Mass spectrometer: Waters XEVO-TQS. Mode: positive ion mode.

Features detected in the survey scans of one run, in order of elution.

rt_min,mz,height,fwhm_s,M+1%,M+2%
16.69,176.715,8.7e6,13,-,-
16.69,688.924,8.7e6,13,-,-
16.71,705.313,9.6e6,47,-,-
16.71,85.267,9.3e6,47,-,-
16.73,392.948,9.8e6,24,-,-
16.73,391.604,9.4e6,12,-,-
16.76,316.307,1.0e7,5,-,-
16.76,316.179,1.0e7,7,-,-
16.76,316.050,9.6e6,10,-,-
16.78,315.602,1.7e7,37,-,-
16.78,444.617,1.6e7,25,-,-
16.78,444.681,1.4e7,17,-,-
16.78,428.419,1.3e7,12,-,-
16.78,427.906,1.2e7,15,-,-
16.78,427.970,1.2e7,14,-,-
16.79,427.714,1.8e7,25,-,-
16.79,428.163,1.4e7,13,-,-
16.79,314.642,1.4e7,23,-,-
16.79,427.842,1.4e7,18,-,-
16.79,428.035,1.1e7,16,-,-
16.79,165.252,8.8e6,9,-,-
16.81,315.666,1.4e7,18,-,-
16.81,428.291,1.4e7,18,-,-
16.81,444.745,1.3e7,16,-,-
16.81,428.227,1.2e7,15,-,-
16.81,426.690,1.2e7,8,-,-
16.81,444.873,1.0e7,11,-,-
16.81,81.168,9.7e6,12,-,-
16.83,205.851,1.3e7,271,-,-
16.83,428.099,1.2e7,15,-,-
16.83,428.483,1.2e7,9,-,-
16.83,315.730,1.1e7,14,-,-
16.83,428.611,1.0e7,9,-,-
16.83,391.027,1.0e7,48,-,-
16.84,427.778,1.7e7,21,-,-
16.84,166.277,1.6e7,267,-,-
16.84,428.355,1.2e7,13,-,-
16.84,120.681,1.0e7,13,-,-
16.84,428.547,9.9e6,9,-,-
16.86,443.849,1.7e7,20,-,-
16.86,118.056,1.1e7,12,-,-
16.86,444.809,1.0e7,14,-,-
16.88,165.060,1.2e7,13,-,-
16.88,164.996,1.2e7,4,-,-
16.88,106.913,1.0e7,5,-,-
16.88,164.868,1.0e7,8,-,-
16.91,393.460,1.2e7,127,-,-
16.93,56.639,1.0e7,11,-,-
16.94,687.900,1.1e7,8,-,-
16.94,225.061,1.0e7,11,-,-
16.96,84.690,1.4e7,25,-,-
16.98,147.386,1.1e7,25,-,-
16.99,225.125,1.1e7,9,-,-
17.01,391.476,1.5e7,28,-,-
17.01,150.267,1.1e7,71,-,-
17.01,194.773,1.1e7,16,-,-
17.01,256.182,1.1e7,9,-,-
17.03,114.277,1.2e7,8,-,-
17.03,130.351,1.1e7,76,-,-
17.04,85.267,1.4e7,17,-,-
17.04,85.331,1.3e7,39,-,-
17.04,393.012,1.2e7,19,-,-
17.04,149.819,1.2e7,11,-,-
17.04,151.420,1.1e7,14,-,-
17.06,88.533,1.6e7,351,-,-
17.08,391.412,1.4e7,110,-,-
17.09,89.365,1.7e7,143,-,-
17.09,195.157,1.5e7,372,-,-
17.09,604.162,1.3e7,7,-,-
17.09,176.651,1.3e7,7,-,-
17.13,149.755,1.3e7,22,-,-
17.13,106.849,1.2e7,10,-,-
17.13,390.963,1.2e7,30,-,-
17.13,122.667,1.1e7,112,-,-
17.14,195.221,1.6e7,210,-,-
17.14,194.901,1.4e7,191,-,-
17.16,587.004,1.9e7,333,-,-
17.16,133.425,1.7e7,91,-,-
17.16,587.388,1.7e7,273,-,-
17.16,393.204,1.4e7,222,-,-
17.16,150.075,1.3e7,22,-,-
17.16,393.076,1.2e7,114,-,-
17.18,148.474,1.8e7,24,-,-
17.18,587.452,1.7e7,276,-,-
17.18,705.505,1.5e7,26,-,-
17.19,587.196,1.7e7,272,-,-
17.19,587.324,1.6e7,42,-,-
17.19,105.952,1.4e7,7,-,-
17.19,631.818,1.3e7,28,-,-
17.19,703.905,1.3e7,6,-,-
17.21,778.166,1.8e7,33,-,-
17.21,150.139,1.6e7,86,-,-
17.21,149.947,1.5e7,27,-,-
17.21,282.114,1.5e7,19,-,-
17.21,150.203,1.4e7,61,-,-
17.21,195.349,1.3e7,134,-,-
17.21,85.331,1.3e7,11,-,-
17.21,778.806,1.2e7,10,-,-
17.23,585.851,1.7e7,36,-,-
17.23,778.742,1.7e7,33,-,-
17.23,705.377,1.5e7,16,-,-
17.23,278.529,1.4e7,10,-,-
17.23,674.392,1.3e7,6,-,-
17.24,705.313,1.6e7,36,-,-
17.24,705.569,1.5e7,12,-,-
17.24,587.580,1.5e7,26,-,-
17.24,195.093,1.5e7,209,-,-
17.24,689.244,1.4e7,17,-,-
17.24,689.308,1.3e7,21,-,-
17.26,57.280,1.9e7,64,-,-
17.26,705.121,1.9e7,28,-,-
17.26,587.260,1.7e7,47,-,-
17.26,106.849,1.6e7,6,-,-
17.26,146.553,1.5e7,306,-,-
17.26,129.711,1.5e7,353,-,-
17.26,130.287,1.5e7,111,-,-
17.26,106.016,1.4e7,11,-,-
17.26,129.647,1.3e7,12,-,-
17.26,106.080,1.3e7,10,-,-
17.28,56.896,1.9e7,46,-,-
17.28,497.949,1.9e7,13,-,-
17.28,587.132,1.8e7,39,-,-
17.28,129.839,1.7e7,405,-,-
17.28,497.885,1.7e7,12,-,-
17.28,129.967,1.6e7,527,-,-
17.28,282.307,1.6e7,37,-,-
17.28,514.979,1.6e7,14,-,-
17.28,515.555,1.5e7,19,-,-
17.28,474.068,1.5e7,8,-,-
17.28,587.516,1.5e7,16,-,-
17.29,629.834,1.9e7,31,-,-
17.29,532.970,1.8e7,22,-,-
17.29,515.171,1.7e7,24,-,-
17.29,705.057,1.7e7,44,-,-
17.29,705.249,1.7e7,47,-,-
17.29,177.355,1.6e7,37,-,-
17.29,778.038,1.5e7,35,-,-
17.29,195.029,1.4e7,377,-,-
17.31,149.435,1.8e7,60,-,-
17.31,179.084,1.5e7,20,-,-
17.31,474.132,1.4e7,6,-,-
17.33,511.906,1.9e7,14,-,-
17.33,498.589,1.9e7,16,-,-
17.33,528.360,1.9e7,8,-,-
17.33,533.098,1.7e7,15,-,-
17.33,515.491,1.7e7,17,-,-
17.33,474.260,1.7e7,6,-,-
17.33,515.043,1.7e7,15,-,-
17.33,498.653,1.7e7,8,-,-
17.33,474.196,1.6e7,7,-,-
17.33,533.226,1.6e7,13,-,-
17.33,688.988,1.6e7,25,-,-
17.33,514.915,1.6e7,17,-,-
17.33,498.717,1.3e7,8,-,-
17.34,176.971,1.9e7,90,-,-
17.34,515.235,1.9e7,23,-,-
17.34,515.299,1.8e7,19,-,-
17.34,515.363,1.8e7,22,-,-
17.34,511.842,1.7e7,5,-,-
17.34,148.474,1.7e7,6,-,-
17.34,689.052,1.6e7,37,-,-
17.34,474.516,1.6e7,9,-,-
17.34,122.667,1.5e7,6,-,-
17.34,120.681,1.4e7,18,-,-
17.36,71.369,1.9e7,43,-,-
17.36,704.929,1.8e7,49,-,-
17.36,528.040,1.8e7,8,-,-
17.36,688.860,1.8e7,39,-,-
17.36,687.900,1.5e7,25,-,-
17.38,529.960,1.9e7,5,-,-
17.38,85.010,1.9e7,56,-,-
17.38,528.104,1.9e7,10,-,-
17.38,515.427,1.8e7,19,-,-
17.38,528.296,1.8e7,8,-,-
17.38,268.220,1.8e7,12,-,-
17.38,530.473,1.7e7,5,-,-
17.38,530.537,1.7e7,5,-,-
17.38,528.552,1.6e7,7,-,-
17.38,533.290,1.6e7,15,-,-
17.38,93.144,1.5e7,16,-,-
17.38,134.706,1.5e7,5,-,-
17.38,527.912,1.5e7,7,-,-
17.38,137.268,1.5e7,9,-,-
17.38,176.715,1.4e7,8,-,-
17.39,108.898,1.8e7,46,-,-
17.39,84.946,1.8e7,81,-,-
17.39,533.418,1.6e7,15,-,-
17.39,84.754,1.6e7,39,-,-
17.39,93.016,1.5e7,28,-,-
17.41,57.024,1.9e7,65,-,-
17.41,268.284,1.8e7,8,-,-
17.41,122.795,1.8e7,231,-,-
17.41,85.075,1.7e7,59,-,-
17.41,515.107,1.6e7,22,-,-
17.41,267.899,1.6e7,12,-,-
17.41,778.102,1.6e7,44,-,-
17.41,267.963,1.6e7,16,-,-
17.43,268.091,1.8e7,15,-,-
17.43,268.348,1.7e7,11,-,-
17.43,268.028,1.7e7,11,-,-
17.43,267.835,1.6e7,7,-,-
17.43,268.412,1.5e7,8,-,-
17.44,688.924,1.6e7,41,-,-
17.44,160.834,1.5e7,10,-,-
17.44,67.078,1.4e7,7,-,-
17.46,107.169,1.8e7,66,-,-
17.46,175.178,1.6e7,7,-,-
17.48,109.218,1.9e7,55,-,-
17.48,120.681,1.8e7,36,-,-
17.48,123.307,1.7e7,99,-,-
17.48,130.031,1.7e7,74,-,-
17.48,130.223,1.6e7,6,-,-
17.49,84.882,1.8e7,15,-,-
17.49,90.966,1.7e7,7,-,-
17.49,707.234,1.6e7,7,-,-
17.49,178.764,1.5e7,6,-,-
17.49,105.184,1.5e7,14,-,-
17.49,104.863,1.5e7,11,-,-
17.49,100.445,1.4e7,6,-,-
17.51,97.307,1.8e7,66,-,-
17.51,725.607,1.8e7,10,-,-
17.51,118.952,1.7e7,24,-,-
17.51,725.671,1.5e7,6,-,-
17.51,163.331,1.4e7,9,-,-
17.53,278.529,1.9e7,32,-,-
17.53,277.824,1.8e7,20,-,-
17.53,119.144,1.7e7,21,-,-
17.54,58.625,1.9e7,18,-,-
17.54,279.489,1.8e7,82,-,-
17.54,118.824,1.7e7,9,-,-
17.54,119.208,1.6e7,7,-,-
17.54,707.105,1.5e7,5,-,-
17.54,144.568,1.5e7,6,-,-
17.56,278.337,1.8e7,27,-,-
17.56,109.154,1.8e7,55,-,-
17.56,178.892,1.8e7,37,-,-
17.56,119.016,1.8e7,19,-,-
17.56,106.849,1.7e7,33,-,-
17.56,91.159,1.7e7,12,-,-
17.56,85.203,1.7e7,68,-,-
17.56,249.138,1.7e7,9,-,-
17.56,93.208,1.6e7,14,-,-
17.56,66.886,1.5e7,19,-,-
17.58,123.179,1.8e7,228,-,-
17.58,136.947,1.8e7,40,-,-
17.58,119.080,1.7e7,21,-,-
17.58,137.075,1.7e7,36,-,-
17.58,176.907,1.6e7,58,-,-
17.58,59.329,1.6e7,14,-,-
17.58,259.127,1.4e7,5,-,-
17.59,122.859,1.9e7,132,-,-
17.59,290.887,1.9e7,39,-,-
17.59,177.099,1.9e7,92,-,-
17.59,278.465,1.8e7,30,-,-
17.61,249.202,1.7e7,21,-,-
17.61,249.074,1.6e7,20,-,-
17.61,249.266,1.6e7,15,-,-
17.61,66.950,1.4e7,8,-,-
17.63,151.420,1.9e7,38,-,-
17.63,96.730,1.9e7,73,-,-
17.63,123.243,1.8e7,109,-,-
17.63,179.340,1.8e7,29,-,-
17.63,95.385,1.8e7,49,-,-
17.63,82.641,1.7e7,38,-,-
17.63,67.014,1.7e7,17,-,-
17.63,178.764,1.6e7,19,-,-
17.63,148.474,1.6e7,14,-,-
17.63,67.078,1.6e7,6,-,-
17.63,248.818,1.5e7,9,-,-
17.63,92.824,1.4e7,7,-,-
17.64,137.844,1.8e7,9,-,-
17.64,109.282,1.7e7,37,-,-
17.64,248.946,1.5e7,9,-,-
17.66,109.026,1.9e7,59,-,-
17.66,108.770,1.8e7,13,-,-
17.66,176.779,1.8e7,15,-,-
17.66,164.932,1.7e7,10,-,-
17.66,248.882,1.6e7,17,-,-
17.66,258.999,1.6e7,8,-,-
17.66,90.838,1.5e7,8,-,-
17.66,161.218,1.5e7,11,-,-
17.66,258.935,1.4e7,7,-,-
17.66,178.700,1.4e7,12,-,-
17.68,106.913,1.9e7,61,-,-
17.68,92.888,1.7e7,18,-,-
17.68,162.691,1.6e7,48,-,-
17.69,249.010,1.9e7,20,-,-
17.69,93.080,1.8e7,19,-,-
17.69,108.834,1.6e7,40,-,-
17.69,104.991,1.5e7,7,-,-
17.71,290.823,1.9e7,35,-,-
17.71,179.276,1.8e7,33,-,-
17.71,178.828,1.8e7,44,-,-
17.71,137.011,1.6e7,32,-,-
17.71,135.346,1.6e7,24,-,-
17.71,129.647,1.6e7,28,-,-
17.73,121.322,1.9e7,82,-,-
17.73,124.652,1.8e7,25,-,-
17.73,122.667,1.6e7,10,-,-
17.73,94.553,1.6e7,20,-,-
17.75,113.189,1.8e7,21,-,-
17.75,291.463,1.7e7,34,-,-
17.75,164.804,1.5e7,27,-,-
17.75,147.386,1.5e7,16,-,-
17.76,290.759,1.8e7,32,-,-
17.76,145.272,1.7e7,14,-,-
17.76,69.576,1.6e7,7,-,-
17.76,153.149,1.6e7,23,-,-
17.78,163.267,1.9e7,56,-,-
17.78,189.138,1.8e7,4,-,-
17.78,96.666,1.7e7,19,-,-
17.78,95.898,1.5e7,18,-,-
17.80,120.745,1.9e7,80,-,-
17.80,69.320,1.9e7,67,-,-
17.80,89.365,1.9e7,23,-,-
17.80,70.281,1.7e7,4,-,-
17.80,290.695,1.6e7,12,-,-
17.80,249.010,1.5e7,9,-,-
17.81,191.059,1.9e7,5,-,-
17.81,70.153,1.9e7,38,-,-
17.81,191.187,1.7e7,36,-,-
17.81,192.852,1.5e7,24,-,-
17.83,179.084,1.9e7,43,-,-
17.83,173.897,1.9e7,20,-,-
17.83,177.227,1.8e7,90,-,-
17.83,137.204,1.8e7,32,-,-
17.83,151.548,1.6e7,39,-,-
17.85,291.399,1.9e7,36,-,-
17.85,146.553,1.8e7,32,-,-
17.85,160.962,1.8e7,21,-,-
17.85,70.217,1.8e7,44,-,-
17.85,193.108,1.7e7,32,-,-
17.85,140.213,1.6e7,10,-,-
17.85,136.755,1.6e7,23,-,-
17.85,152.893,1.4e7,14,-,-
17.86,177.163,1.9e7,100,-,-
17.86,96.154,1.7e7,12,-,-
17.86,277.824,1.6e7,4,-,-
17.86,190.867,1.5e7,32,-,-
17.88,151.612,1.9e7,30,-,-
17.88,113.061,1.8e7,26,-,-
17.88,129.775,1.8e7,33,-,-
17.88,151.676,1.8e7,36,-,-
17.88,113.253,1.8e7,19,-,-
17.88,191.123,1.7e7,21,-,-
17.88,138.164,1.7e7,18,-,-
17.88,190.931,1.6e7,17,-,-
17.88,130.287,1.6e7,22,-,-
17.88,96.218,1.5e7,27,-,-
17.88,137.652,1.5e7,19,-,-
17.88,207.132,1.5e7,13,-,-
17.88,153.021,1.4e7,5,-,-
17.88,275.071,1.4e7,11,-,-
17.88,190.098,1.3e7,13,-,-
17.90,176.907,1.9e7,36,-,-
17.90,162.755,1.9e7,36,-,-
17.90,138.612,1.9e7,28,-,-
17.90,138.100,1.8e7,30,-,-
17.90,137.908,1.8e7,27,-,-
17.90,148.474,1.8e7,11,-,-
17.90,148.026,1.8e7,24,-,-
17.90,139.893,1.7e7,10,-,-
17.90,147.834,1.7e7,31,-,-
17.90,148.154,1.7e7,15,-,-
17.90,137.139,1.7e7,44,-,-
17.90,173.705,1.7e7,23,-,-
17.90,160.898,1.7e7,26,-,-
17.90,176.843,1.7e7,84,-,-
17.90,112.997,1.7e7,32,-,-
17.90,148.218,1.6e7,18,-,-
17.90,233.194,1.6e7,14,-,-
17.90,217.249,1.4e7,10,-,-
17.91,130.095,1.9e7,42,-,-
17.91,138.676,1.8e7,42,-,-
17.91,193.172,1.8e7,24,-,-
17.91,233.066,1.7e7,32,-,-
17.91,233.130,1.6e7,32,-,-
17.91,112.868,1.6e7,13,-,-
17.91,116.135,1.6e7,11,-,-
17.91,216.929,1.5e7,30,-,-
17.91,115.814,1.5e7,6,-,-
17.91,193.236,1.5e7,21,-,-
17.91,147.642,1.5e7,13,-,-
17.91,140.021,1.4e7,16,-,-
17.93,139.253,1.9e7,30,-,-
17.93,173.833,1.8e7,34,-,-
17.93,95.962,1.8e7,19,-,-
17.93,136.883,1.7e7,41,-,-
17.93,174.281,1.7e7,29,-,-
17.93,176.779,1.7e7,31,-,-
17.93,115.878,1.7e7,6,-,-
17.93,140.085,1.7e7,16,-,-
17.93,174.217,1.7e7,20,-,-
17.93,137.716,1.7e7,30,-,-
17.93,173.769,1.6e7,18,-,-
17.93,115.942,1.6e7,10,-,-
17.93,232.874,1.6e7,13,-,-
17.93,174.474,1.5e7,18,-,-
17.93,95.834,1.5e7,7,-,-
17.93,116.070,1.5e7,18,-,-
